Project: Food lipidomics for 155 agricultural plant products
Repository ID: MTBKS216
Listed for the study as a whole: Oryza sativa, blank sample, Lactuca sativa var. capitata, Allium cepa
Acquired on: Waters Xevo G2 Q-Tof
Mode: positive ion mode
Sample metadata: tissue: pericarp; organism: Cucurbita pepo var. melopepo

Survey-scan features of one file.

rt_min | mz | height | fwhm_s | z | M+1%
11.60 | 279.160 | 4.8e2 | 8 | - | -
11.60 | 694.437 | 2.5e2 | 3 | - | -
11.61 | 207.162 | 5.1e2 | 1 | - | -
11.61 | 712.479 | 3.3e2 | 2 | - | -
11.61 | 689.503 | 4.8e2 | 3 | - | -
11.61 | 714.490 | 3.2e2 | 2 | - | -
11.61 | 711.471 | 2.8e2 | 2 | - | -
11.62 | 427.373 | 5.8e2 | 3 | - | -
11.62 | 688.475 | 5.6e2 | 4 | - | -
11.62 | 392.296 | 3.4e2 | 3 | - | -
11.62 | 671.458 | 3.0e2 | 2 | - | -
11.62 | 167.035 | 3.9e2 | 2 | - | -
11.62 | 199.165 | 3.2e2 | 1 | - | -
11.62 | 691.498 | 2.4e2 | 2 | - | -
11.63 | 575.491 | 4.3e2 | 2 | - | -
11.63 | 988.821 | 2.5e2 | 2 | - | -
11.63 | 149.026 | 9.3e2 | 7 | - | -
11.64 | 688.507 | 5.0e2 | 4 | - | -
11.65 | 712.487 | 4.4e2 | 2 | - | -
11.65 | 761.638 | 2.4e2 | 2 | - | -
11.65 | 693.444 | 7.1e2 | 1 | - | -
11.65 | 167.038 | 3.3e2 | 2 | - | -
11.65 | 840.820 | 2.9e2 | 3 | - | -
11.66 | 392.291 | 5.1e2 | 1 | - | -
11.66 | 573.483 | 3.4e2 | 2 | - | -
11.66 | 894.556 | 2.6e2 | 2 | - | -
11.66 | 338.340 | 4.3e2 | 2 | - | -
11.67 | 130.052 | 2.9e2 | 4 | - | -
11.67 | 688.502 | 7.9e2 | 2 | - | -
11.67 | 149.022 | 7.5e2 | 5 | - | -
11.67 | 241.205 | 4.1e2 | 6 | - | -
11.67 | 671.459 | 3.0e2 | 1 | - | -
11.67 | 761.631 | 3.0e2 | 3 | - | -
11.68 | 688.493 | 1.0e3 | 9 | - | -
11.68 | 171.153 | 5.7e2 | 2 | - | -
11.68 | 279.157 | 5.0e2 | 2 | - | -
11.68 | 893.541 | 2.6e2 | 1 | - | -
11.68 | 710.477 | 6.0e2 | 5 | - | -
11.68 | 413.277 | 3.0e2 | 2 | - | -
11.69 | 190.957 | 8.6e2 | 5 | - | -
